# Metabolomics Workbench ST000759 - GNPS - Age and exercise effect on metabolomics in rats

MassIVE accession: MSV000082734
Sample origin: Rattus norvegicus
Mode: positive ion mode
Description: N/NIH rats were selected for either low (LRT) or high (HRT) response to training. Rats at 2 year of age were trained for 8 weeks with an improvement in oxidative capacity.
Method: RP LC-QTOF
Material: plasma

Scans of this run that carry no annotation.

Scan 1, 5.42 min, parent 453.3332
peak | Peak m/z | RelativeIntensity
1 | 60.0883 | 1
2 | 88.1106 | 4
3 | 102.1297 | 5
4 | 187.0354 | 25
5 | 190.0372 | 1
6 | 195.1268 | 1
7 | 333.1288 | 2
8 | 352.3641 | 2
9 | 354.3672 | 1
10 | 366.2056 | 2
11 | 393.1618 | 2
12 | 393.1856 | 1
13 | 407.3592 | 2
14 | 417.3713 | 3
15 | 435.3763 | 17
16 | 436.3604 | 1
17 | 453.3323 | 100

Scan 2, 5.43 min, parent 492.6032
peak | Peak m/z | RelativeIntensity
1 | 60.0832 | 2
2 | 88.1144 | 1
3 | 100.1130 | 4
4 | 101.1166 | 1
5 | 102.1288 | 100
6 | 149.0234 | 3
7 | 163.1131 | 1
8 | 165.0889 | 3
9 | 251.0479 | 1
10 | 363.1703 | 4
11 | 363.1844 | 1
12 | 419.2309 | 5
13 | 429.3724 | 33
14 | 447.3420 | 2
15 | 475.2979 | 9

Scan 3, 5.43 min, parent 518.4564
peak | Peak m/z | RelativeIntensity
1 | 88.1132 | 30
2 | 88.8914 | 1
3 | 100.1129 | 1
4 | 167.0707 | 2
5 | 367.3300 | 2
6 | 420.2390 | 3
7 | 431.3554 | 11
8 | 459.2477 | 1
9 | 476.2867 | 2
10 | 516.8063 | 1
11 | 518.4555 | 100

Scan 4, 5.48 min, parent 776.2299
peak | Peak m/z | RelativeIntensity
1 | 207.0309 | 2
2 | 223.0632 | 6
3 | 266.9984 | 6
4 | 281.0505 | 17
5 | 297.0814 | 7
6 | 341.0170 | 15
7 | 355.0699 | 40
8 | 371.1006 | 41
9 | 389.1114 | 2
10 | 415.0356 | 2
11 | 429.0866 | 21
12 | 445.1187 | 23
13 | 503.1062 | 16
14 | 519.1352 | 6
15 | 593.4534 | 2
16 | 717.4434 | 2
17 | 741.1896 | 17
18 | 776.2293 | 100

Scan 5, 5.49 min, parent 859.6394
peak | Peak m/z | RelativeIntensity
1 | 283.0179 | 1
2 | 411.9651 | 1
3 | 413.2644 | 100
4 | 469.3504 | 22
5 | 777.5161 | 2
6 | 801.5134 | 4
7 | 859.6346 | 51

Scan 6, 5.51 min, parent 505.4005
peak | Peak m/z | RelativeIntensity
1 | 59.0637 | 23
2 | 115.0891 | 1
3 | 149.0183 | 2
4 | 165.0912 | 1
5 | 209.0741 | 1
6 | 391.2849 | 2
7 | 392.2866 | 3
8 | 447.3602 | 2
9 | 503.8172 | 2
10 | 505.4059 | 100

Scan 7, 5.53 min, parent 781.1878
peak | Peak m/z | RelativeIntensity
1 | 184.0726 | 67
2 | 185.0751 | 13
3 | 283.0508 | 3
4 | 373.0982 | 4
5 | 447.1164 | 3
6 | 519.3188 | 3
7 | 722.4778 | 4
8 | 781.1895 | 100

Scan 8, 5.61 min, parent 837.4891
peak | Peak m/z | RelativeIntensity
1 | 165.0903 | 4
2 | 166.0935 | 1
3 | 184.0724 | 1
4 | 429.3706 | 3
5 | 430.3733 | 4
6 | 547.4755 | 1
7 | 569.4491 | 6
8 | 577.5176 | 11
9 | 652.5309 | 1
10 | 693.4467 | 9
11 | 752.5151 | 51
12 | 754.5239 | 1
13 | 777.5176 | 2
14 | 779.5419 | 3
15 | 793.5038 | 1
16 | 793.5199 | 1
17 | 819.5208 | 1
18 | 837.4913 | 100

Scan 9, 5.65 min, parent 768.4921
peak | Peak m/z | RelativeIntensity
1 | 162.9554 | 1
2 | 184.0724 | 11
3 | 547.4645 | 1
4 | 585.4269 | 1
5 | 627.5202 | 1
6 | 709.4174 | 16
7 | 768.4948 | 100

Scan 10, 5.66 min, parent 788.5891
peak | Peak m/z | RelativeIntensity
1 | 184.0726 | 17
2 | 729.4579 | 1
3 | 730.5349 | 100
4 | 788.5883 | 81

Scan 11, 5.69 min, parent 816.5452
peak | Peak m/z | RelativeIntensity
1 | 184.0730 | 11
2 | 185.0747 | 2
3 | 502.3134 | 1
4 | 631.4744 | 1
5 | 633.4706 | 2
6 | 756.5510 | 1
7 | 756.5827 | 1
8 | 757.4251 | 1
9 | 757.4629 | 3
10 | 757.5485 | 4
11 | 758.5587 | 48
12 | 778.5131 | 1
13 | 778.5439 | 1
14 | 779.5275 | 1
15 | 780.5502 | 2
16 | 802.5289 | 1
17 | 813.9670 | 1
18 | 816.5439 | 100

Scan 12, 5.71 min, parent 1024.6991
peak | Peak m/z | RelativeIntensity
1 | 309.2773 | 12
2 | 608.4384 | 1
3 | 652.4793 | 1
4 | 667.5125 | 1
5 | 778.5123 | 2
6 | 778.5425 | 3
7 | 780.5451 | 1
8 | 781.5528 | 1
9 | 802.5069 | 2
10 | 855.5504 | 1
11 | 909.5417 | 1
12 | 962.4616 | 1
13 | 964.4716 | 2
14 | 964.5087 | 1
15 | 993.4766 | 1
16 | 1016.1772 | 5
17 | 1016.2085 | 2
18 | 1024.6986 | 100

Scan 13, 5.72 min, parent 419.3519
peak | Peak m/z | RelativeIntensity
1 | 71.0903 | 8
2 | 85.0999 | 3
3 | 88.1178 | 4
4 | 125.0597 | 3
5 | 125.0742 | 2
6 | 127.1512 | 2
7 | 149.0233 | 39
8 | 153.0533 | 12
9 | 177.0877 | 1
10 | 257.0027 | 2
11 | 275.1652 | 9
12 | 279.1588 | 1
13 | 293.1772 | 6
14 | 373.3235 | 3
15 | 373.3480 | 3
16 | 391.3571 | 12
17 | 401.3433 | 3
18 | 419.3492 | 100

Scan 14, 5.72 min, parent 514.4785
peak | Peak m/z | RelativeIntensity
1 | 88.1126 | 48
2 | 100.1130 | 2
3 | 109.0661 | 2
4 | 153.0544 | 3
5 | 181.0476 | 10
6 | 227.0909 | 2
7 | 329.2109 | 4
8 | 413.2678 | 25
9 | 437.2561 | 3
10 | 465.3549 | 21
11 | 497.3626 | 5
12 | 497.3890 | 16
13 | 514.4807 | 100

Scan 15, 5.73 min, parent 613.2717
peak | Peak m/z | RelativeIntensity
1 | 59.0655 | 2
2 | 239.2401 | 7
3 | 282.0492 | 8
4 | 413.2605 | 17
5 | 613.2789 | 100

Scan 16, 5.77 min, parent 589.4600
peak | Peak m/z | RelativeIntensity
1 | 59.0633 | 12
2 | 313.2333 | 6
3 | 369.3576 | 3
4 | 370.3519 | 4
5 | 572.4227 | 1
6 | 589.4551 | 100

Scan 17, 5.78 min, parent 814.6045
peak | Peak m/z | RelativeIntensity
1 | 184.0726 | 13
2 | 627.5322 | 1
3 | 631.4673 | 4
4 | 755.4544 | 5
5 | 756.5498 | 100
6 | 814.5952 | 19

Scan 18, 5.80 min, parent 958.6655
peak | Peak m/z | RelativeIntensity
1 | 133.0868 | 1
2 | 177.1066 | 1
3 | 309.2758 | 19
4 | 341.2982 | 1
5 | 375.1990 | 1
6 | 547.4189 | 1
7 | 627.5344 | 4
8 | 652.5128 | 1
9 | 653.5358 | 1
10 | 725.5531 | 1
11 | 743.4425 | 1
12 | 803.5181 | 1
13 | 830.5825 | 2
14 | 833.5441 | 1
15 | 941.5574 | 1
16 | 950.1543 | 11
17 | 955.6080 | 2
18 | 958.6615 | 100

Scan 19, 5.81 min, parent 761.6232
peak | Peak m/z | RelativeIntensity
1 | 184.0727 | 27
2 | 703.5717 | 100

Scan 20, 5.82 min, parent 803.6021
peak | Peak m/z | RelativeIntensity
1 | 146.9814 | 4
2 | 184.0726 | 61
3 | 413.2657 | 43
4 | 598.4918 | 6
5 | 619.4680 | 13
6 | 620.4710 | 88
7 | 741.5140 | 5
8 | 743.4644 | 12
9 | 744.4628 | 100
10 | 745.5563 | 9

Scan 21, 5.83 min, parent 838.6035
peak | Peak m/z | RelativeIntensity
1 | 184.0730 | 11
2 | 780.5511 | 100
3 | 838.6044 | 23

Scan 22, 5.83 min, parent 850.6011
peak | Peak m/z | RelativeIntensity
1 | 184.0727 | 14
2 | 790.5341 | 2
3 | 791.5255 | 1
4 | 792.5475 | 100
5 | 806.5602 | 1
6 | 832.5850 | 2
7 | 850.5942 | 81

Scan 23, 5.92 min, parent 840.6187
peak | Peak m/z | RelativeIntensity
1 | 184.0728 | 12
2 | 782.5662 | 100

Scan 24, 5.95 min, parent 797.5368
peak | Peak m/z | RelativeIntensity
1 | 146.9827 | 6
2 | 184.0722 | 30
3 | 185.0768 | 6
4 | 186.0780 | 6
5 | 583.4651 | 8
6 | 607.4747 | 12
7 | 621.4847 | 10
8 | 645.4719 | 14
9 | 707.4603 | 20
10 | 731.4647 | 10
11 | 738.4410 | 17
12 | 766.5307 | 100
13 | 769.4733 | 12
14 | 769.4988 | 7
15 | 782.5686 | 13
16 | 788.5496 | 6
17 | 789.5661 | 9
18 | 790.5353 | 71

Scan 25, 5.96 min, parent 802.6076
peak | Peak m/z | RelativeIntensity
1 | 184.0725 | 14
2 | 597.4855 | 4
3 | 619.4658 | 44
4 | 743.4567 | 50
5 | 744.5504 | 100

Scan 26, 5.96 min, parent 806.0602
peak | Peak m/z | RelativeIntensity
1 | 125.0007 | 2
2 | 146.9822 | 4
3 | 184.0728 | 100
4 | 502.3251 | 2
5 | 526.3387 | 2
6 | 599.5023 | 2
7 | 600.4988 | 8
8 | 621.4856 | 6
9 | 622.4860 | 39
10 | 623.4851 | 5
11 | 745.4673 | 2
12 | 745.4912 | 2
13 | 746.4765 | 40
14 | 747.4807 | 5
15 | 782.5617 | 10
16 | 783.5742 | 8
17 | 804.5519 | 12
18 | 806.0530 | 13

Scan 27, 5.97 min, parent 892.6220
peak | Peak m/z | RelativeIntensity
1 | 184.0708 | 8
2 | 309.2758 | 16
3 | 526.2914 | 10
4 | 615.5346 | 9
5 | 630.5449 | 14
6 | 632.5524 | 12
7 | 650.2944 | 6
8 | 804.5416 | 7
9 | 805.5527 | 15
10 | 807.5428 | 8
11 | 807.5685 | 8
12 | 832.4821 | 11
13 | 832.5620 | 7
14 | 832.5812 | 6
15 | 833.5670 | 8
16 | 834.5968 | 36
17 | 884.1207 | 7
18 | 892.6172 | 100

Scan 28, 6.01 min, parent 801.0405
peak | Peak m/z | RelativeIntensity
1 | 184.0716 | 8
2 | 478.3336 | 3
3 | 479.3292 | 2
4 | 500.3013 | 2
5 | 502.3261 | 4
6 | 503.3328 | 3
7 | 526.3260 | 2
8 | 550.3315 | 3
9 | 573.4882 | 1
10 | 617.4987 | 3
11 | 672.9121 | 2
12 | 741.4865 | 2
13 | 767.5115 | 1
14 | 783.5767 | 1
15 | 787.0456 | 6
16 | 787.5347 | 1
17 | 787.5580 | 2
18 | 801.0352 | 100

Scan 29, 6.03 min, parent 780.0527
peak | Peak m/z | RelativeIntensity
1 | 146.9835 | 12
2 | 184.0725 | 100
3 | 478.3227 | 9
4 | 596.4725 | 38
5 | 621.4735 | 11
6 | 695.4787 | 13
7 | 720.4513 | 42
8 | 729.5029 | 11
9 | 729.5695 | 14
10 | 745.4472 | 12
11 | 745.4775 | 19
12 | 753.5927 | 8
13 | 754.5355 | 88
14 | 755.5343 | 50
15 | 766.5172 | 9
16 | 767.5436 | 14
17 | 769.4644 | 14
18 | 780.0428 | 93

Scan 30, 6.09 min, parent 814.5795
peak | Peak m/z | RelativeIntensity
1 | 184.0727 | 15
2 | 478.3302 | 2
3 | 550.3313 | 2
4 | 624.5067 | 1
5 | 628.5320 | 1
6 | 629.5440 | 6
7 | 630.5045 | 2
8 | 631.5124 | 3
9 | 673.5172 | 4
10 | 685.9241 | 1
11 | 755.4975 | 1
12 | 756.5237 | 2
13 | 756.5493 | 7
14 | 756.6073 | 1
15 | 770.5514 | 1
16 | 806.5657 | 16
17 | 807.5723 | 2
18 | 814.5725 | 100

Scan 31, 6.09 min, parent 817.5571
peak | Peak m/z | RelativeIntensity
1 | 184.0737 | 19
2 | 478.3265 | 1
3 | 550.3294 | 2
4 | 623.4966 | 2
5 | 645.4819 | 15
6 | 759.5669 | 7
7 | 769.4700 | 16
8 | 805.5698 | 1
9 | 806.5629 | 100
10 | 807.5384 | 1
11 | 807.5668 | 1
12 | 808.5735 | 3
13 | 809.5671 | 2
14 | 810.5814 | 1

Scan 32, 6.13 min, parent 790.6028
peak | Peak m/z | RelativeIntensity
1 | 184.0731 | 43
2 | 649.5171 | 5
3 | 717.5864 | 2
4 | 732.5522 | 100
5 | 756.5444 | 2
6 | 757.5396 | 1
7 | 758.5695 | 2
8 | 782.5560 | 1

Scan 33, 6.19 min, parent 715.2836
peak | Peak m/z | RelativeIntensity
1 | 184.0779 | 21
2 | 574.4952 | 100

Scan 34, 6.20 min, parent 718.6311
peak | Peak m/z | RelativeIntensity
1 | 86.0981 | 2
2 | 124.9992 | 4
3 | 184.0726 | 100
4 | 185.0758 | 32
5 | 700.5806 | 8
6 | 716.2995 | 3

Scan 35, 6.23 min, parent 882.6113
peak | Peak m/z | RelativeIntensity
1 | 184.0742 | 28
2 | 527.3316 | 2
3 | 603.6118 | 1
4 | 605.5466 | 100
5 | 782.5685 | 76
6 | 783.5726 | 58
7 | 784.5769 | 4
8 | 822.5207 | 8
9 | 838.5200 | 7
10 | 865.5768 | 14

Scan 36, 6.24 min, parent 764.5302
peak | Peak m/z | RelativeIntensity
1 | 327.2895 | 1
2 | 340.2834 | 1
3 | 575.5040 | 1
4 | 579.5316 | 91
5 | 623.4998 | 80
6 | 758.5567 | 2
7 | 764.5286 | 100

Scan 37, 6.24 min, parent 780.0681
peak | Peak m/z | RelativeIntensity
1 | 146.9793 | 1
2 | 184.0723 | 37
3 | 185.0766 | 5
4 | 575.5119 | 2
5 | 597.4816 | 7
6 | 721.4739 | 13
7 | 757.1884 | 1
8 | 758.5656 | 63
9 | 759.5682 | 100
10 | 760.5688 | 53

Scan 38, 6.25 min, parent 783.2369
peak | Peak m/z | RelativeIntensity
1 | 86.0977 | 2
2 | 124.9996 | 6
3 | 184.0723 | 100
4 | 185.0753 | 25
5 | 496.3393 | 1
6 | 497.3397 | 1
7 | 781.0672 | 6

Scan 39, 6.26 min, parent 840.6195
peak | Peak m/z | RelativeIntensity
1 | 184.0726 | 11
2 | 655.5612 | 1
3 | 782.5662 | 100
4 | 840.6165 | 30

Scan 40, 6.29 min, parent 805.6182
peak | Peak m/z | RelativeIntensity
1 | 146.9813 | 5
2 | 184.0725 | 68
3 | 600.5039 | 8
4 | 621.4813 | 13
5 | 622.4819 | 90
6 | 721.4770 | 5
7 | 745.4760 | 7
8 | 746.4739 | 100
9 | 780.5433 | 24
10 | 782.5759 | 8
11 | 783.5699 | 11
12 | 784.5705 | 16
13 | 785.5818 | 10

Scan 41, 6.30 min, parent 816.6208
peak | Peak m/z | RelativeIntensity
1 | 184.0728 | 13
2 | 758.5645 | 100
3 | 816.6169 | 23

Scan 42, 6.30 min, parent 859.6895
peak | Peak m/z | RelativeIntensity
1 | 184.0721 | 36
2 | 185.0750 | 3
3 | 758.5636 | 100
4 | 759.5644 | 4
5 | 760.5697 | 3
6 | 780.5448 | 1
7 | 815.5324 | 1
8 | 856.8740 | 2

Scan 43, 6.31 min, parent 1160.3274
peak | Peak m/z | RelativeIntensity
1 | 184.0702 | 4
2 | 309.2769 | 1
3 | 597.4757 | 4
4 | 597.5008 | 1
5 | 598.4861 | 3
6 | 621.4811 | 1
7 | 720.5434 | 1
8 | 721.4741 | 9
9 | 722.4736 | 4
10 | 754.5408 | 1
11 | 758.5650 | 49
12 | 759.5646 | 2
13 | 780.5424 | 89
14 | 781.5483 | 31
15 | 782.5588 | 25
16 | 804.5474 | 37
17 | 808.5834 | 1
18 | 1160.3286 | 100

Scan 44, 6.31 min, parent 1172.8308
peak | Peak m/z | RelativeIntensity
1 | 184.0737 | 5
2 | 597.4720 | 3
3 | 721.4682 | 3
4 | 758.5639 | 18
5 | 759.5655 | 9
6 | 780.5466 | 41
7 | 781.5428 | 26
8 | 782.5652 | 31
9 | 783.5726 | 6
10 | 804.5434 | 22
11 | 805.5519 | 10
12 | 805.5887 | 5
13 | 806.5569 | 12
14 | 807.5564 | 3
15 | 808.5724 | 2
16 | 828.5477 | 4
17 | 829.5616 | 3
18 | 1172.8317 | 100

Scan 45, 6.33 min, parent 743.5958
peak | Peak m/z | RelativeIntensity
1 | 124.9999 | 1
2 | 184.0728 | 29
3 | 185.0764 | 1
4 | 314.2756 | 1
5 | 600.5052 | 3
6 | 601.5071 | 2
7 | 602.5110 | 13
8 | 725.5959 | 1
9 | 741.2244 | 1
10 | 743.5981 | 100

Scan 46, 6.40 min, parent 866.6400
peak | Peak m/z | RelativeIntensity
1 | 184.0727 | 10
2 | 808.5819 | 100
3 | 866.6312 | 28

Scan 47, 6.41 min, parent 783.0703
peak | Peak m/z | RelativeIntensity
1 | 86.0975 | 2
2 | 124.9996 | 3
3 | 184.0730 | 100
4 | 185.0759 | 3
5 | 722.4756 | 1
6 | 747.4922 | 1
7 | 758.5671 | 8
8 | 759.5682 | 7
9 | 780.5494 | 10
10 | 781.5511 | 9
11 | 783.0613 | 6

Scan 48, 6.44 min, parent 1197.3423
peak | Peak m/z | RelativeIntensity
1 | 747.4860 | 2
2 | 753.5835 | 2
3 | 771.4950 | 2
4 | 780.5468 | 16
5 | 781.5570 | 2
6 | 782.5686 | 2
7 | 804.5414 | 10
8 | 805.5452 | 2
9 | 806.5643 | 26
10 | 807.5720 | 4
11 | 808.5766 | 2
12 | 828.5291 | 3
13 | 828.5598 | 2
14 | 830.5633 | 15
15 | 831.5604 | 3
16 | 842.5593 | 2
17 | 1193.4839 | 2
18 | 1197.3396 | 100

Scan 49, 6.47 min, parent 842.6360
peak | Peak m/z | RelativeIntensity
1 | 184.0730 | 10
2 | 659.4984 | 6
3 | 783.4909 | 8
4 | 784.5815 | 100

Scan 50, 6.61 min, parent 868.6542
peak | Peak m/z | RelativeIntensity
1 | 184.0726 | 10
2 | 808.4908 | 1
3 | 809.5750 | 2
4 | 810.5957 | 100
5 | 868.6481 | 29

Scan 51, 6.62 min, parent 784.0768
peak | Peak m/z | RelativeIntensity
1 | 184.0725 | 100
2 | 185.0760 | 7
3 | 578.5167 | 3
4 | 600.5098 | 4
5 | 689.1143 | 2
6 | 724.4961 | 8
7 | 734.5635 | 3
8 | 735.5679 | 3
9 | 756.5480 | 5
10 | 757.5330 | 2
11 | 757.5612 | 4
12 | 759.5563 | 2
13 | 760.5916 | 4
14 | 772.5620 | 4
15 | 772.5937 | 3
16 | 773.5850 | 4
17 | 782.0483 | 2
18 | 782.5545 | 6

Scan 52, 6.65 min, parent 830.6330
peak | Peak m/z | RelativeIntensity
1 | 184.0725 | 13
2 | 647.4984 | 11
3 | 771.4893 | 14
4 | 772.5819 | 100

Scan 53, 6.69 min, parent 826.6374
peak | Peak m/z | RelativeIntensity
1 | 184.0715 | 16
2 | 766.5924 | 5
3 | 768.5862 | 100
4 | 782.5742 | 1
5 | 794.5729 | 1
6 | 796.5743 | 1
7 | 816.5590 | 2
8 | 818.5585 | 1

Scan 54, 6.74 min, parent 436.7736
peak | Peak m/z | RelativeIntensity
1 | 86.0965 | 3
2 | 119.0218 | 1
3 | 124.9992 | 3
4 | 133.0321 | 1
5 | 166.0606 | 2
6 | 181.0264 | 2
7 | 191.0349 | 1
8 | 323.2245 | 5
9 | 366.0266 | 1
10 | 367.1943 | 100
11 | 436.7759 | 25

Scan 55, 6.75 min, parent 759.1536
peak | Peak m/z | RelativeIntensity
1 | 184.0727 | 100
2 | 185.0759 | 12

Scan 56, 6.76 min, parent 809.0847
peak | Peak m/z | RelativeIntensity
1 | 184.0724 | 82
2 | 185.0769 | 5
3 | 550.3271 | 4
4 | 577.5065 | 4
5 | 625.5155 | 8
6 | 673.5103 | 16
7 | 674.4987 | 8
8 | 674.5250 | 5
9 | 723.4898 | 15
10 | 724.4886 | 5
11 | 760.5783 | 100
12 | 761.5883 | 71
13 | 782.5631 | 79
14 | 783.5661 | 75
15 | 784.5699 | 5
16 | 797.5142 | 17
17 | 798.5046 | 12
18 | 809.0757 | 52

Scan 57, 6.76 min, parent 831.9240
peak | Peak m/z | RelativeIntensity
1 | 184.0730 | 47
2 | 185.0734 | 4
3 | 309.2779 | 1
4 | 649.5118 | 3
5 | 649.5370 | 2
6 | 744.5855 | 4
7 | 773.5895 | 4
8 | 810.5987 | 67
9 | 811.5969 | 100
10 | 812.5580 | 4
11 | 812.5942 | 27
12 | 829.5295 | 1

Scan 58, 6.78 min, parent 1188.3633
peak | Peak m/z | RelativeIntensity
1 | 184.0737 | 5
2 | 760.5359 | 4
3 | 760.5778 | 40
4 | 761.5872 | 4
5 | 782.5604 | 74
6 | 783.5709 | 5
7 | 783.5977 | 9
8 | 784.5809 | 7
9 | 786.5891 | 4
10 | 797.4958 | 6
11 | 808.5783 | 8
12 | 810.6058 | 5
13 | 834.5792 | 16
14 | 834.6032 | 19
15 | 856.5834 | 44
16 | 857.5692 | 4
17 | 857.6041 | 3
18 | 1188.3593 | 100

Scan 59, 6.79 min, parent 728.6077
peak | Peak m/z | RelativeIntensity
1 | 264.2675 | 26
2 | 337.2722 | 11
3 | 338.2779 | 29
4 | 339.2776 | 15
5 | 340.2935 | 3
6 | 390.2747 | 8
7 | 391.2811 | 12
8 | 392.2809 | 9
9 | 455.3311 | 3
10 | 530.5223 | 9
11 | 548.5388 | 34
12 | 566.5499 | 5
13 | 585.5240 | 6
14 | 586.5241 | 4
15 | 587.5327 | 100
16 | 613.5486 | 5
17 | 710.5867 | 79
18 | 711.5217 | 4

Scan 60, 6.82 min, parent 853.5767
peak | Peak m/z | RelativeIntensity
1 | 184.0717 | 10
2 | 506.3523 | 5
3 | 506.3717 | 2
4 | 550.3227 | 10
5 | 754.5549 | 3
6 | 786.5922 | 6
7 | 793.6117 | 3
8 | 794.5051 | 3
9 | 794.5504 | 3
10 | 795.5798 | 6
11 | 795.6133 | 49
12 | 809.6120 | 3
13 | 832.5697 | 9
14 | 832.6143 | 5
15 | 833.5777 | 4
16 | 834.6011 | 47
17 | 850.5439 | 2
18 | 853.5732 | 100
